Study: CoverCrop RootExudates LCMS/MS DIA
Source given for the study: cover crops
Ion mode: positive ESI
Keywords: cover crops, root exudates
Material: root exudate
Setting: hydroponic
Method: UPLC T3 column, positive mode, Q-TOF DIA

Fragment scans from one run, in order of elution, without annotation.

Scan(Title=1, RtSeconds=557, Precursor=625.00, peaks=[(109.1015,1105),(121.1010,926),(123.0804,1818),(158.1539,1747),(201.0470,1517),(279.0940,1410),(313.2348,2174),(319.2240,1201),(351.1304,4780),(357.1471,10000),(358.1509,1593),(358.3672,3838),(375.2499,1013),(376.1795,1004),(377.2662,1188),(392.1569,2186),(401.2840,1339),(407.2767,934),(410.1307,1229),(415.2091,1711),(433.2922,1066),(523.2535,1404)])

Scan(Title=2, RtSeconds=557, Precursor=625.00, peaks=[(109.1018,1045),(123.0805,1686),(158.1535,1064),(201.0465,1377),(279.0944,1460),(313.2347,2520),(319.2228,988),(351.1301,4529),(357.1471,9370),(358.1506,1437),(358.3674,10000),(359.3709,2202),(375.2495,972),(377.2661,1292),(392.1565,1901),(401.2861,1725),(410.1298,958),(415.2103,1252),(433.2917,1114),(445.3041,918),(491.3013,1008),(523.2530,1478)])

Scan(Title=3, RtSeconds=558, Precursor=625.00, peaks=[(109.1018,620),(121.1011,528),(123.0809,962),(201.0468,883),(279.0936,804),(313.2345,1396),(319.2241,600),(340.3571,621),(351.1301,2347),(357.1468,4731),(358.1504,748),(358.3674,10000),(359.3712,2227),(376.1807,541),(377.2654,801),(392.1569,936),(401.2866,1213),(415.2098,577),(431.2747,519),(433.2903,587),(491.3045,544),(523.2523,720)])

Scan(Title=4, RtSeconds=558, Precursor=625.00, peaks=[(109.1012,456),(121.1015,399),(123.0808,722),(201.0470,623),(279.0930,588),(313.2345,1089),(319.2233,410),(340.3578,622),(351.1301,1648),(357.1471,3467),(358.1504,574),(358.3679,10000),(359.3713,2273),(377.2655,609),(392.1569,640),(401.2864,1053),(415.2112,456),(415.2648,401),(433.2916,494),(445.3086,553),(491.2997,382),(523.2525,540)])

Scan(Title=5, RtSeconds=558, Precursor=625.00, peaks=[(109.1011,446),(121.1010,421),(123.0805,634),(201.0471,659),(279.0935,671),(313.2353,841),(319.2239,485),(322.3106,422),(340.3578,601),(351.1306,1691),(355.1541,418),(357.1474,3245),(358.1499,516),(358.3679,10000),(359.3714,2203),(377.2660,622),(392.1566,622),(401.2862,1228),(415.2659,513),(433.2916,474),(445.3095,637),(523.2522,537)])

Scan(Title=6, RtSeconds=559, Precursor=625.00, peaks=[(123.0807,916),(201.0469,781),(235.1699,1205),(262.1449,931),(279.0941,800),(313.2355,778),(319.2241,589),(322.3112,1051),(340.3583,579),(351.1306,2108),(355.1534,619),(357.1473,3931),(358.1502,661),(358.3682,10000),(359.3721,2408),(377.2665,756),(392.1572,658),(401.2862,1541),(415.2663,637),(433.2916,550),(445.3104,722),(523.2534,671)])

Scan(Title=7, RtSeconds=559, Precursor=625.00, peaks=[(123.0807,1354),(179.1062,1240),(201.0469,1124),(235.1694,3325),(262.1446,2546),(277.1797,1099),(279.0937,992),(313.2342,971),(322.3108,2251),(351.1304,2976),(355.1520,1094),(357.1471,5840),(358.1509,910),(358.3681,10000),(359.3713,2118),(377.2662,1055),(392.1568,859),(401.2857,2101),(433.2909,972),(445.3120,1008),(491.3005,793),(523.2497,841)])

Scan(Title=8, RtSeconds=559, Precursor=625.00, peaks=[(123.0806,2277),(179.1066,3323),(201.0470,1764),(235.1695,9561),(246.1124,1527),(247.1207,1479),(262.1442,7407),(277.1800,2917),(279.0945,1848),(313.2356,1820),(319.2243,1394),(322.3104,4558),(351.1303,5049),(355.1529,1791),(357.1472,9702),(358.1515,1605),(358.3681,10000),(359.3713,2150),(377.2655,1647),(392.1565,1544),(401.2863,3049),(445.3116,1454)])

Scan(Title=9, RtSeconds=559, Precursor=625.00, peaks=[(123.0806,1617),(179.1068,3357),(201.0466,1293),(235.1694,10000),(236.1733,1558),(246.1135,1681),(247.1206,1547),(262.1444,7588),(263.1494,1461),(277.1806,3145),(279.0938,1531),(313.2358,1630),(322.3112,3098),(351.1308,3938),(355.1531,1432),(357.1475,7241),(358.3683,3821),(377.2654,1470),(392.1574,1161),(401.2862,1968),(433.2911,1208),(445.3091,1315)])

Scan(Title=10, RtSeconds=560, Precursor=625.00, peaks=[(105.0704,1024),(123.0804,1324),(179.1069,3267),(201.0469,1006),(235.1698,10000),(236.1734,1573),(246.1134,1636),(247.1206,1497),(262.1447,7593),(263.1496,1464),(277.1803,2800),(279.0941,1036),(313.2354,1545),(322.3107,1777),(351.1305,3098),(357.1476,5840),(358.1512,881),(358.3689,1573),(377.2657,1300),(401.2864,1051),(433.2920,1103),(445.3107,1165)])

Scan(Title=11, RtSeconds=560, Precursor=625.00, peaks=[(105.0701,1019),(123.0807,1237),(161.0962,983),(179.1066,3042),(201.0468,1031),(235.1698,10000),(236.1734,1681),(246.1128,1591),(247.1208,1493),(262.1443,7358),(263.1491,1436),(277.1800,2888),(279.0932,1053),(313.2354,1538),(322.3108,1288),(324.3264,1257),(351.1304,2959),(357.1472,5776),(377.2650,1420),(433.2910,1008),(445.3122,1447),(611.3046,1005)])

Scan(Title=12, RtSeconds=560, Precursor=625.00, peaks=[(105.0703,1127),(123.0808,1428),(179.1067,3262),(201.0465,1312),(235.1697,10000),(236.1730,1522),(246.1132,1638),(247.1197,1429),(262.1443,7798),(263.1503,1538),(277.1799,3110),(279.0944,1337),(313.2349,1653),(324.3265,2145),(326.3777,1776),(351.1307,3218),(357.1472,6885),(357.2606,2632),(377.2658,2159),(433.2916,1177),(445.3108,2092),(611.3053,1342)])

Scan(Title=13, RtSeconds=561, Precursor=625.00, peaks=[(105.0702,1545),(109.1014,1505),(123.0807,1917),(179.1068,3533),(201.0462,1504),(235.1697,10000),(236.1720,1510),(246.1128,1418),(262.1444,7627),(277.1805,3049),(279.0945,1744),(313.2360,1744),(324.3260,3589),(326.3785,5059),(351.1305,4441),(357.1472,8706),(357.2613,7671),(358.2649,1439),(377.2650,3120),(445.3116,3645),(489.3304,1686),(611.3040,2069)])

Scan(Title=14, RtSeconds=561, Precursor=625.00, peaks=[(109.1013,1077),(123.0807,1401),(179.1062,1655),(201.0470,1172),(235.1696,4534),(262.1441,3552),(277.1808,1537),(279.0937,1037),(324.3261,3362),(326.3784,4854),(327.3825,1024),(351.1303,3232),(357.1474,6279),(357.2611,10000),(358.1517,1063),(358.2645,1732),(377.2649,2496),(433.2911,1122),(445.3120,2922),(459.2930,1350),(489.3329,1305),(611.3034,1559)])

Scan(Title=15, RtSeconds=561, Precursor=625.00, peaks=[(109.1017,776),(123.0807,946),(201.0472,864),(235.1699,1583),(262.1441,1215),(277.1806,687),(279.0947,821),(324.3264,2856),(326.3789,3096),(327.3823,677),(351.1303,2119),(357.1473,4602),(357.2612,10000),(358.2650,1824),(359.2592,753),(369.3839,725),(377.2662,1647),(433.2930,751),(445.3116,2266),(459.2920,1047),(489.3344,740),(611.3041,1105)])

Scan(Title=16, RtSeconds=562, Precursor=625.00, peaks=[(105.0703,500),(109.1012,560),(123.0808,727),(201.0465,570),(235.1697,644),(279.0943,678),(319.2235,501),(324.3265,2979),(325.3303,606),(326.3782,1825),(351.1305,1609),(357.1472,3340),(357.2612,10000),(358.2646,1752),(359.2598,632),(369.3843,988),(377.2648,1268),(433.2909,561),(445.3117,1700),(459.2935,1052),(489.3323,601),(611.3043,911)])

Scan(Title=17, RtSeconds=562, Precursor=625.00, peaks=[(109.1016,540),(123.0807,687),(201.0472,691),(279.0937,637),(319.2246,475),(321.2390,453),(324.3264,3430),(325.3297,693),(326.3787,980),(351.1308,1571),(357.1476,3247),(357.2612,10000),(358.1507,476),(358.2652,1868),(359.2603,635),(369.3847,1267),(377.2661,1343),(433.2906,534),(445.3120,1503),(459.2947,908),(489.3289,462),(611.3041,903)])

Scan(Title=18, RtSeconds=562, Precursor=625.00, peaks=[(109.1013,542),(123.0804,725),(201.0471,715),(279.0934,577),(319.2226,510),(321.2393,520),(324.3260,4124),(325.3293,820),(326.3786,612),(351.1302,1707),(357.1473,3350),(357.2608,10000),(358.2649,1863),(359.2598,726),(369.3839,1615),(377.2656,1501),(415.2104,557),(433.2916,552),(445.3107,1436),(459.2923,809),(489.3304,745),(611.3041,922)])

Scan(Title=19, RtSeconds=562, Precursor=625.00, peaks=[(109.1014,760),(123.0807,896),(201.0465,828),(279.0939,886),(321.2404,750),(324.3259,4778),(325.3295,984),(351.1296,2094),(357.1472,4160),(357.2608,10000),(358.1507,695),(358.2646,1788),(359.2578,894),(365.1365,737),(369.3839,1985),(377.2653,2070),(415.2101,1169),(433.2923,755),(445.3111,1365),(459.2915,829),(489.3335,1069),(611.3032,1329)])

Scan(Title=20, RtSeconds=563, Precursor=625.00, peaks=[(109.1017,976),(123.0805,1224),(201.0471,1151),(279.0941,1085),(321.2401,1023),(324.3264,5850),(325.3291,1121),(351.1302,2781),(357.1479,5566),(357.2609,10000),(358.2649,1752),(359.2574,1339),(365.1370,1267),(369.3842,2469),(377.2656,2998),(415.2097,2009),(433.2928,1050),(445.3080,1404),(459.2924,1010),(489.3354,1848),(533.3597,1185),(611.3039,2153)])

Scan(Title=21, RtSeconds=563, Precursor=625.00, peaks=[(109.1011,1646),(123.0808,2035),(201.0464,1729),(279.0944,1755),(321.2395,1268),(324.3264,6948),(325.3295,1428),(351.1302,3472),(357.1473,7832),(357.2609,10000),(358.2659,1904),(359.2567,2001),(365.1371,2422),(369.3845,2759),(377.2660,5239),(401.2847,1422),(415.2105,3499),(433.2910,1841),(445.3080,1632),(489.3361,3613),(533.3630,1617),(611.3041,3486)])

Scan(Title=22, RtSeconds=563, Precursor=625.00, peaks=[(109.1022,1940),(123.0808,2786),(201.0468,2205),(279.0938,2590),(289.2492,1864),(324.3265,7090),(351.1302,4810),(357.1471,9424),(357.2611,10000),(358.2652,1818),(359.2564,3032),(365.1361,3816),(369.3837,2583),(377.2659,7559),(401.2859,4258),(415.2098,4612),(433.2900,2817),(449.2895,1639),(489.3370,6055),(503.3157,2329),(533.3608,2211),(611.3040,4822)])

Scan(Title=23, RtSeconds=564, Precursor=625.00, peaks=[(109.1015,1964),(123.0804,2477),(201.0467,2333),(279.0940,2396),(289.2497,1730),(324.3260,4692),(351.1301,3599),(357.1472,7764),(357.2605,8501),(359.2559,2549),(365.1364,3203),(369.3830,1892),(377.2657,6396),(401.2871,10000),(402.2907,2140),(415.2105,3696),(433.2906,2402),(489.3364,6206),(503.3161,2585),(505.3156,1560),(533.3594,2087),(611.3038,4658)])

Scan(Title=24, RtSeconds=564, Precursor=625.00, peaks=[(84.9602,754),(109.1021,927),(123.0805,1099),(201.0466,1121),(279.0944,1154),(324.3264,1548),(351.1304,1426),(357.1476,3047),(357.2607,4080),(359.2567,1139),(365.1360,1509),(377.2658,2976),(401.2873,10000),(402.2904,2053),(403.2855,842),(415.2127,1466),(433.2886,1170),(489.3365,2825),(503.3175,1593),(505.3169,842),(533.3608,940),(611.3045,2126)])

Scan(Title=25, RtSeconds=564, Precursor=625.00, peaks=[(109.1022,482),(123.0806,535),(201.0467,602),(279.0945,558),(324.3267,578),(351.1309,647),(357.1476,1425),(357.2605,2162),(359.2568,573),(365.1365,765),(377.2658,1506),(401.2875,10000),(402.2910,2068),(403.2879,525),(415.2102,590),(433.2903,534),(451.2322,478),(489.3379,1460),(503.3178,971),(505.3130,419),(533.3609,476),(611.3043,1027)])

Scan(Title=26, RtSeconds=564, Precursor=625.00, peaks=[(109.1015,284),(123.0811,330),(201.0465,348),(279.0941,376),(351.1303,334),(357.1473,736),(357.2609,1276),(359.2562,347),(365.1367,377),(377.2652,810),(401.2871,10000),(401.4902,268),(402.2907,2096),(403.2892,445),(415.2099,349),(433.2921,355),(451.2323,402),(489.3361,754),(503.3183,704),(505.3140,275),(533.3630,414),(611.3038,595)])

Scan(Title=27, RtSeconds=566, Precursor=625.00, peaks=[(109.1016,327),(123.0810,439),(201.0471,436),(279.0949,463),(319.2251,277),(357.1497,294),(359.2551,356),(365.1375,318),(377.2667,829),(401.2878,10000),(402.2912,1979),(403.2881,510),(433.2923,442),(445.3123,1853),(446.3169,371),(451.2342,333),(533.3649,1074),(534.3679,303),(547.3422,543),(577.3882,537),(611.3046,671),(621.4158,370)])

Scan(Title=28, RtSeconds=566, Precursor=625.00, peaks=[(84.9601,473),(109.1019,425),(123.0808,633),(201.0474,618),(279.0945,616),(365.1369,681),(375.2523,467),(377.2659,1125),(401.2874,10000),(402.2908,1953),(403.2859,596),(433.2921,688),(445.3130,5703),(446.3158,1381),(503.3115,418),(533.3625,1421),(547.3436,1066),(549.3439,468),(563.3511,410),(577.3893,968),(611.3047,844),(621.4150,674)])

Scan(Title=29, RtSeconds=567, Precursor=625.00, peaks=[(84.9602,427),(109.1014,395),(123.0808,592),(133.0876,444),(201.0467,584),(279.0943,637),(365.1366,825),(377.2658,939),(401.2873,6558),(402.2905,1288),(403.2852,501),(433.2906,623),(445.3133,10000),(446.3165,2306),(447.3143,562),(461.2871,387),(491.2992,385),(533.3635,991),(547.3432,998),(577.3895,1089),(611.3042,681),(621.4166,467)])

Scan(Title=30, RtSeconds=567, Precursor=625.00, peaks=[(84.9603,250),(123.0806,330),(133.0871,338),(201.0469,301),(279.0943,337),(365.1372,544),(377.2662,442),(401.2874,3020),(402.2901,584),(403.2858,245),(433.2918,310),(445.3138,10000),(445.5275,245),(446.3170,2184),(447.3147,509),(449.2867,236),(461.2893,312),(533.3628,377),(547.3448,542),(577.3906,789),(611.3051,345),(621.4151,292)])

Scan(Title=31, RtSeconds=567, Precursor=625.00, peaks=[(123.0811,237),(133.0880,301),(201.0470,213),(279.0947,258),(283.1754,213),(365.1367,424),(377.2648,256),(401.2875,1667),(402.2906,328),(433.2904,222),(445.3137,10000),(445.5274,340),(446.3170,2278),(447.3159,459),(461.2870,246),(533.3607,216),(547.3437,346),(577.3911,643),(611.3052,240),(621.4146,200)])

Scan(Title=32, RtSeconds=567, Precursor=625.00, peaks=[(133.0871,264),(283.1758,211),(365.1367,318),(401.2872,1063),(445.3136,10000),(445.5272,366),(446.3166,2211),(447.3159,435),(461.2872,229),(547.3427,237),(577.3907,529)])

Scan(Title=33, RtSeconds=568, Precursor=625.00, peaks=[(133.0874,303),(283.1756,215),(357.1475,339),(365.1364,228),(401.2866,494),(445.3136,10000),(445.5270,367),(446.3169,2302),(447.3162,440),(461.2875,232),(489.3369,437),(577.3902,387),(621.4155,326)])

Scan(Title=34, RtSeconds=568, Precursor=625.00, peaks=[(123.0805,244),(133.0865,291),(201.0475,233),(279.0945,238),(283.1760,222),(351.1302,263),(357.1471,560),(377.2659,251),(401.2854,366),(433.2903,260),(445.3137,10000),(445.5274,345),(446.3168,2257),(447.3164,426),(461.2875,285),(489.3384,1180),(490.3408,291),(577.3910,394),(611.3061,208),(621.4169,486)])

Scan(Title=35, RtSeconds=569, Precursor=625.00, peaks=[(109.1020,238),(123.0808,325),(133.0855,331),(201.0472,305),(279.0938,323),(351.1305,498),(357.1478,1062),(377.2654,317),(401.2851,396),(433.2905,393),(445.3139,10000),(445.5278,269),(446.3172,2266),(447.3154,505),(461.2877,298),(489.3397,3557),(490.3432,880),(505.3151,324),(577.3894,368),(611.3053,246),(621.4174,820),(622.4215,246)])

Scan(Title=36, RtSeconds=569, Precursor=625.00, peaks=[(89.0600,386),(123.0808,476),(133.0878,815),(201.0469,504),(279.0951,497),(351.1302,948),(357.1473,1960),(377.2659,504),(401.2830,411),(433.2909,538),(445.3137,10000),(446.3168,2208),(447.3146,610),(461.2888,357),(489.3394,9609),(490.3431,2487),(491.3409,605),(505.3147,592),(577.3872,376),(591.3703,382),(621.4166,1371),(622.4200,382)])

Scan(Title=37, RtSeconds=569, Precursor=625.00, peaks=[(89.0599,283),(123.0810,316),(133.0874,528),(201.0471,325),(279.0939,305),(327.2012,285),(351.1305,776),(357.1476,1426),(358.1519,211),(377.2673,329),(433.2903,367),(445.3134,4080),(446.3165,907),(447.3136,297),(489.3399,10000),(489.5641,273),(490.3436,2437),(491.3414,504),(505.3140,476),(591.3731,215),(621.4168,840),(622.4215,247)])

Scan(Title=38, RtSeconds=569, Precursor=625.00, peaks=[(89.0599,223),(123.0808,229),(133.0876,511),(201.0470,224),(279.0951,248),(327.2021,295),(351.1309,597),(357.1476,1038),(377.2665,200),(433.2906,216),(445.3138,2012),(446.3166,477),(489.3402,10000),(489.5642,334),(490.3437,2454),(491.3433,518),(505.3137,438),(621.4169,512)])

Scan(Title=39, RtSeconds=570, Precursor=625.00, peaks=[(89.0597,206),(133.0871,479),(201.0471,221),(279.0946,207),(327.2017,299),(351.1310,522),(357.1480,938),(445.3141,1259),(446.3159,253),(489.3402,10000),(489.5642,352),(490.3434,2534),(491.3436,511),(505.3145,423),(533.3634,267),(621.4168,340)])

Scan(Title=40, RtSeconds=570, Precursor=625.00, peaks=[(89.0604,245),(133.0874,473),(327.2017,284),(351.1311,518),(357.1482,918),(445.3134,848),(489.3405,10000),(489.5643,362),(490.3438,2549),(491.3438,512),(505.3139,394),(533.3650,585),(621.4172,228)])

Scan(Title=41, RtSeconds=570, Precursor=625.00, peaks=[(89.0600,245),(123.0814,209),(133.0869,500),(279.0948,221),(327.2007,276),(351.1307,518),(357.1475,959),(361.2360,250),(445.3126,648),(463.2677,203),(489.3399,10000),(489.5638,351),(490.3433,2446),(491.3421,494),(505.3134,408),(533.3654,1394),(534.3683,371)])

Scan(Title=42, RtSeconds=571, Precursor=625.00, peaks=[(89.0600,289),(123.0808,253),(133.0872,643),(177.1128,216),(201.0466,270),(279.0945,247),(327.2011,295),(351.1308,649),(357.1473,1174),(361.2351,471),(433.2911,254),(445.3117,511),(463.2687,237),(489.3399,10000),(489.5638,326),(490.3431,2424),(491.3421,531),(505.3130,421),(533.3661,3879),(534.3697,1067),(535.3701,236),(549.3418,295)])

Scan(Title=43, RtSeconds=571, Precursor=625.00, peaks=[(89.0601,410),(123.0806,355),(133.0871,906),(177.1133,340),(201.0472,350),(279.0941,363),(327.2016,301),(351.1306,896),(357.1476,1609),(361.2360,909),(371.2277,297),(433.2906,355),(445.3118,492),(463.2690,309),(489.3401,10000),(490.3430,2443),(491.3404,602),(505.3146,530),(533.3663,9897),(534.3699,2578),(535.3711,591),(549.3410,629)])

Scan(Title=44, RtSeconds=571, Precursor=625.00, peaks=[(89.0598,305),(123.0810,249),(133.0873,652),(177.1123,267),(201.0472,262),(279.0935,234),(351.1301,517),(357.1474,994),(361.2353,676),(371.2270,312),(433.2912,228),(445.3094,244),(489.3391,4343),(490.3415,1074),(491.3422,240),(505.3098,228),(511.3831,231),(533.3656,10000),(533.5994,313),(534.3688,2725),(535.3698,552),(549.3398,576)])

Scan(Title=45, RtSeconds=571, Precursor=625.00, peaks=[(89.0596,267),(133.0870,594),(177.1125,268),(351.1303,347),(357.1476,645),(361.2358,536),(371.2276,303),(489.3390,2090),(490.3411,553),(511.3847,278),(533.3658,10000),(533.5995,352),(534.3692,2612),(535.3708,536),(549.3403,570),(577.3914,353)])

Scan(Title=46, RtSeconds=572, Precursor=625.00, peaks=[(89.0600,271),(133.0875,560),(177.1132,235),(351.1308,264),(357.1471,491),(361.2356,378),(371.2272,311),(489.3388,1227),(490.3404,312),(511.3843,268),(533.3664,10000),(533.5999,361),(534.3698,2698),(535.3711,557),(549.3403,540),(577.3911,754),(578.3950,208)])

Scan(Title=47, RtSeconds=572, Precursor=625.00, peaks=[(89.0599,247),(133.0872,580),(177.1124,236),(351.1303,204),(357.1471,456),(361.2354,281),(371.2275,325),(433.2903,216),(489.3381,870),(511.3845,273),(533.3661,10000),(533.5997,353),(534.3693,2595),(535.3708,547),(549.3401,544),(577.3918,1678),(578.3954,500)])

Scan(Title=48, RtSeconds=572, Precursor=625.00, peaks=[(89.0600,326),(133.0866,658),(177.1130,303),(357.1471,471),(361.2359,246),(371.2273,322),(433.2922,239),(489.3369,709),(511.3833,269),(533.3657,10000),(533.5995,348),(534.3692,2603),(535.3701,560),(549.3398,548),(577.3920,3916),(578.3948,1119),(579.3961,269),(593.3654,266)])

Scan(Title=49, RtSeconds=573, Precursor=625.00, peaks=[(89.0599,429),(123.0808,278),(133.0872,891),(177.1129,409),(201.0474,294),(279.0936,298),(335.1262,440),(357.1472,513),(371.2280,342),(433.2918,319),(489.3359,656),(507.2967,307),(511.3845,278),(533.3665,10000),(534.3695,2668),(535.3702,538),(549.3401,573),(572.4374,293),(577.3926,8955),(578.3961,2622),(579.3978,584),(593.3661,544)])

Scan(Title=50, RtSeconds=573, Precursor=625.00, peaks=[(89.0600,336),(91.0546,301),(133.0870,716),(177.1132,321),(335.1259,630),(357.1470,335),(415.2538,296),(433.2920,254),(489.3339,328),(507.2962,226),(533.3660,5063),(534.3687,1362),(535.3688,278),(549.3410,328),(555.4113,320),(572.4370,320),(577.3922,10000),(577.6353,345),(578.3957,3047),(579.3969,635),(593.3657,609),(621.4174,403)])

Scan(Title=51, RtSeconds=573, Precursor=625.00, peaks=[(89.0599,294),(91.0543,296),(133.0869,618),(177.1123,282),(335.1263,699),(357.1482,235),(405.2632,203),(415.2552,311),(489.3299,201),(533.3657,2463),(534.3682,656),(555.4109,328),(572.4381,312),(577.3923,10000),(577.6353,359),(578.3954,3008),(579.3975,649),(593.3658,614),(621.4171,752),(622.4219,236)])

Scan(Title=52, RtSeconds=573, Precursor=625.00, peaks=[(89.0599,278),(91.0546,322),(133.0871,605),(177.1126,279),(335.1261,779),(405.2636,406),(415.2531,294),(533.3662,1421),(534.3684,363),(555.4108,313),(572.4379,336),(577.3925,10000),(577.6353,364),(578.3956,2939),(579.3976,641),(593.3665,613),(621.4185,1537),(622.4217,481)])

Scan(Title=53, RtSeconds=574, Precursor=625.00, peaks=[(89.0599,298),(91.0544,324),(133.0869,668),(177.1130,304),(311.2944,218),(335.1255,895),(405.2619,645),(415.2532,303),(433.2909,221),(533.3649,978),(534.3655,247),(555.4098,317),(572.4362,321),(577.3920,10000),(577.6350,359),(578.3950,2910),(579.3970,656),(593.3665,658),(621.4180,3091),(622.4219,991),(623.4210,224)])

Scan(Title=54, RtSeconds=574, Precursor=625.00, peaks=[(89.0599,352),(91.0544,404),(133.0867,742),(177.1123,372),(311.2950,1116),(335.1260,970),(405.2623,1221),(415.2533,309),(430.3893,312),(433.2896,257),(533.3651,729),(555.4115,307),(572.4364,302),(577.3922,10000),(577.6352,342),(578.3954,2852),(579.3973,639),(593.3656,605),(616.4634,335),(621.4183,6519),(622.4218,2031),(623.4230,501)])

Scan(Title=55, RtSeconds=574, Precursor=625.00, peaks=[(89.0600,382),(91.0546,310),(133.0865,840),(177.1126,387),(311.2948,2869),(312.2983,590),(335.1254,736),(405.2618,1609),(406.2649,330),(430.3893,870),(433.2912,282),(533.3647,472),(577.3921,7241),(578.3952,2109),(579.3967,468),(593.3653,452),(599.4368,336),(616.4633,528),(621.4182,10000),(621.6702,323),(622.4216,3088),(623.4238,746)])

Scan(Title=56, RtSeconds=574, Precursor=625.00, peaks=[(89.0597,325),(133.0869,687),(177.1126,337),(311.2946,4109),(312.2982,833),(335.1261,370),(405.2613,1406),(406.2654,302),(430.3890,1192),(431.3925,302),(459.2824,253),(533.3623,228),(577.3921,3611),(578.3949,1027),(579.3951,240),(593.3651,235),(599.4363,331),(616.4635,563),(621.4181,10000),(621.6703,354),(622.4218,3096),(623.4232,719)])

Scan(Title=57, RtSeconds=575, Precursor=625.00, peaks=[(89.0602,280),(133.0864,608),(177.1125,320),(311.2947,5122),(312.2984,1046),(377.2658,218),(405.2618,1210),(406.2645,248),(430.3893,1635),(431.3929,400),(459.2809,243),(577.3920,2042),(578.3955,571),(599.4369,371),(616.4628,558),(621.4183,10000),(621.6703,355),(622.4219,3147),(623.4232,775)])

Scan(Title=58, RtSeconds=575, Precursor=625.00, peaks=[(89.0599,309),(133.0871,711),(177.1126,348),(311.2948,5513),(312.2986,1111),(377.2665,206),(405.2624,1041),(406.2653,208),(430.3891,1748),(431.3922,449),(459.2818,248),(577.3921,1177),(578.3944,334),(599.4365,346),(616.4633,581),(621.4183,10000),(621.6705,351),(622.4219,3098),(623.4236,751)])

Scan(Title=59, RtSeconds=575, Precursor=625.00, peaks=[(89.0598,408),(133.0867,872),(177.1123,461),(279.0941,224),(311.2945,5894),(312.2979,1183),(319.2226,223),(377.2666,241),(405.2620,923),(430.3889,1863),(431.3922,464),(433.2906,230),(459.2830,279),(515.2622,217),(577.3907,878),(578.3910,257),(599.4360,368),(616.4628,594),(621.4180,10000),(621.6700,339),(622.4216,3069),(623.4230,726)])

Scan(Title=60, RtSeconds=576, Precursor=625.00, peaks=[(89.0602,530),(133.0869,1255),(177.1127,605),(201.0468,312),(279.0939,316),(311.2950,5928),(312.2989,1144),(319.2248,323),(377.2665,389),(405.2619,791),(421.2335,608),(430.3895,1938),(431.3927,487),(433.2903,338),(449.2879,503),(503.3065,383),(577.3909,723),(599.4376,387),(616.4636,600),(621.4183,10000),(622.4218,3145),(623.4230,748)])

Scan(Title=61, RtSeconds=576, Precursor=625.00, peaks=[(89.0604,823),(133.0869,1969),(177.1129,984),(201.0470,527),(279.0939,446),(311.2947,5571),(312.2980,1039),(319.2240,459),(377.2659,529),(405.2617,651),(421.2335,1840),(427.2100,509),(430.3897,1719),(431.3928,457),(433.2924,485),(449.2882,1433),(503.3070,700),(577.3893,655),(616.4635,522),(621.4186,10000),(622.4222,3164),(623.4216,693)])

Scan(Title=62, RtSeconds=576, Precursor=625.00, peaks=[(89.0600,1342),(123.0810,779),(133.0869,3464),(177.1122,1621),(201.0468,995),(279.0934,876),(311.2948,5200),(312.2985,975),(319.2238,788),(321.1446,1190),(377.2661,797),(421.2333,4971),(422.2367,935),(427.2094,1042),(430.3892,1655),(433.2909,810),(445.2584,984),(449.2876,4080),(450.2920,952),(503.3060,1117),(621.4182,10000),(622.4210,2996)])

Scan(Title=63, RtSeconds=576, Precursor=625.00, peaks=[(89.0597,2108),(123.0814,1174),(133.0869,5098),(146.9819,1251),(177.1126,2527),(201.0465,1427),(279.0940,1255),(311.2948,3916),(321.1440,2263),(377.2654,1157),(394.3289,1378),(421.2327,10000),(422.2366,1743),(427.2097,1752),(430.3890,1218),(433.2925,1161),(445.2572,1666),(449.2874,9648),(450.2908,2263),(503.3054,1472),(621.4182,8325),(622.4214,2458)])
